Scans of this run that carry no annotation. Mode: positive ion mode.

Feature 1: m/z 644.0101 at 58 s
MZ: 115.0372 155.0813 158.0444 166.0578 187.1073 189.0869 196.0907 208.0923 215.1424 228.1290 232.1191 246.1326 252.1437 255.1487 260.1283 283.1429 286.0112 286.1458 290.1160 329.0203 331.2298 360.0704 364.1681 372.1922 380.1185 410.2436 428.6937 467.2344 486.2155 495.2269 513.2386 516.1838 624.1750 641.3412 642.1904 642.3418
Abundance: 80 84 62 67 74 88 55 56 69 55 90 94 55 171 61 90 55 56 60 87 55 70 79 84 62 70 73 138 80 58 93 57 56 999 62 381

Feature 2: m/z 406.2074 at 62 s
MZ: 84.0447 84.0826 86.0624 87.0483 110.0629 122.0673 127.0458 129.1050 130.0531 141.0683 142.0530 142.1255 148.0570 155.0827 156.0905 157.0760 187.1089 187.1455 197.1051 199.0702 201.1005 209.0922 214.1262 215.1320 224.1309 234.1212 235.1277 252.1173 253.1222 254.1236 274.1069 292.1252 296.1602 315.0980 357.1872 404.2750
Abundance: 118 203 253 150 130 173 146 321 248 141 114 237 118 134 118 114 999 244 296 150 123 123 173 159 182 116 116 155 253 168 150 164 152 152 232 118

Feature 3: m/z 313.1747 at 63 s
MZ: 84.0467 86.0965 101.0735 107.0798 110.0737 112.0896 114.1091 115.0912 127.0518 127.0892 140.0409 140.1073 141.1046 152.0862 154.0554 155.0842 157.1045 167.0932 171.1119 175.1189 182.1066 195.0844 197.1022 199.1106 205.1105 209.1238 215.1273 217.1185 222.1288 240.1593 249.1452 254.1705 255.1469 256.1534 268.1190 285.0163
Abundance: 417 618 618 388 999 517 489 409 532 776 402 424 826 395 424 898 460 395 618 819 431 546 395 697 446 402 453 496 424 402 927 438 905 460 625 539

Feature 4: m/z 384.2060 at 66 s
MZ: 84.0847 86.0624 96.0464 101.0706 110.0728 112.0865 127.0860 129.0646 129.1067 130.1078 141.0658 143.0839 147.1136 155.0824 157.0964 158.0956 169.1098 171.0789 173.0628 184.1147 197.1077 198.0853 226.1560 235.1447 244.1655 255.1448 282.1476 283.1424 286.1381 301.1857 320.1762 320.6747 329.1888 338.2048 361.6909 372.2251
Abundance: 258 556 223 655 204 252 583 419 519 236 201 287 247 655 220 406 201 599 191 215 279 226 403 196 964 365 271 242 228 889 999 510 303 287 210 228

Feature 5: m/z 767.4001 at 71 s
MZ: 86.0590 107.9756 120.0793 144.1011 145.0560 168.0647 173.0522 244.1669 247.0742 256.1770 268.1339 301.1846 303.9041 337.1258 339.1620 371.1784 427.4379 429.1387 439.2463 440.8478 457.2730 469.2881 497.0437 503.0859 527.3132 528.9292 529.1779 585.6364 618.7311 623.0202 639.3491 641.3466 660.0085 677.9675 720.1353 767.4055
Abundance: 133 62 109 58 61 68 63 79 61 75 54 118 54 59 98 62 54 59 59 54 58 269 63 66 80 58 75 62 57 62 261 68 79 68 78 999

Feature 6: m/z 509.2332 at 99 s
MZ: 86.0597 86.0988 97.0280 113.0741 129.1043 141.0996 143.0832 171.0773 184.1109 185.0956 189.0710 201.1225 202.1278 204.1056 205.0860 208.0902 216.1046 229.0479 242.1826 244.1333 245.1454 263.1042 286.1419 286.1697 318.1317 319.1330 320.1271 327.1751 356.0143 374.7703 378.7701 394.1789 410.0737 418.0880 471.2245 473.0348
Abundance: 119 164 78 115 87 72 100 302 73 87 103 138 76 97 157 80 73 99 86 167 78 75 100 75 999 108 115 108 80 80 107 75 89 73 121 73

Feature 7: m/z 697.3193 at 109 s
MZ: 116.0420 127.0886 155.0829 169.1017 211.0562 215.1389 234.1162 241.0214 243.1051 244.1253 252.1176 262.1114 268.1292 269.1147 280.1190 297.1398 321.1202 372.1848 373.1673 373.1980 391.1544 396.1741 422.2036 439.2146 444.4277 466.7010 493.6931 494.2683 506.6821 539.0868 543.2466 550.2651 555.2289 577.0670 640.2999 697.3104
Abundance: 111 182 197 104 119 111 152 100 152 108 217 147 319 104 999 175 128 113 178 147 100 152 106 100 115 106 108 126 150 106 143 126 111 102 225 240

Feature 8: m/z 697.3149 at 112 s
MZ: 85.0283 97.0265 127.0888 136.0659 154.1077 157.0635 189.0904 190.0863 226.1222 228.0955 234.1140 262.1056 268.1398 280.1189 281.1196 282.1277 284.1245 302.1214 307.6924 323.1064 367.1739 373.1667 376.1458 412.1594 414.1860 470.2509 475.1025 522.2669 531.2575 534.2034 539.5726 543.2661 639.3104 640.2988 694.2589 694.7838
Abundance: 146 120 141 120 101 103 107 120 103 146 197 197 154 999 193 186 169 150 103 114 103 146 156 129 101 109 109 120 137 103 152 103 105 150 114 111

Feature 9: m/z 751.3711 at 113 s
MZ: 129.0514 140.0691 185.0546 189.1027 228.1318 244.1717 246.1205 283.1128 301.1813 352.1664 354.0472 357.1346 372.2334 373.1935 380.1635 392.1350 402.1496 451.1955 452.1902 454.7436 469.2734 475.2383 493.2328 500.2046 508.2462 527.9771 540.0384 595.1432 597.3322 657.3179 667.1664 690.0125 692.9306 693.2146 729.9270 751.3762
Abundance: 128 95 135 100 156 235 95 132 95 184 95 137 93 105 225 95 112 197 160 135 153 95 95 95 91 86 151 100 91 95 142 88 125 112 102 999

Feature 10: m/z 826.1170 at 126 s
MZ: 188.0720 189.0747 205.0984 540.0052 622.0295 623.0322
Abundance: 480 70 133 34 999 175

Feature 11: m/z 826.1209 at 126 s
MZ: 188.0714 189.0739 205.0982 622.0274 623.0296
Abundance: 398 38 135 999 148

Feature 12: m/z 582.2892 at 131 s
MZ: 84.0492 85.0272 97.0512 129.1030 141.1023 146.0587 147.0756 148.0618 161.1287 166.0999 169.0508 171.0786 187.1081 215.1427 221.1083 226.0686 226.1183 226.1606 229.2553 230.0699 240.0936 268.1358 269.1325 283.1440 332.0219 336.1594 360.1662 368.1908 384.1571 396.1901 412.2179 414.2462 433.0059 534.1971 566.3083 582.2842
Abundance: 129 110 110 999 207 161 122 108 113 122 159 265 143 226 230 117 180 115 129 127 129 168 207 154 134 117 154 320 143 467 493 120 120 115 152 345

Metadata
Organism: Enterococcus faecium
Instrument: maXis
Preparation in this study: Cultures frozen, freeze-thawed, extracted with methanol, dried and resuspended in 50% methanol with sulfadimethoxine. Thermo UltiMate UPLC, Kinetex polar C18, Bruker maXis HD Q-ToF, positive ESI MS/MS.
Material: bacterial culture
Medium: fecal culture medium with bile salts
Time: 72 h anaerobic incubation
Strain: Enterococcus faecium ERV102
Extract: methanol
Method: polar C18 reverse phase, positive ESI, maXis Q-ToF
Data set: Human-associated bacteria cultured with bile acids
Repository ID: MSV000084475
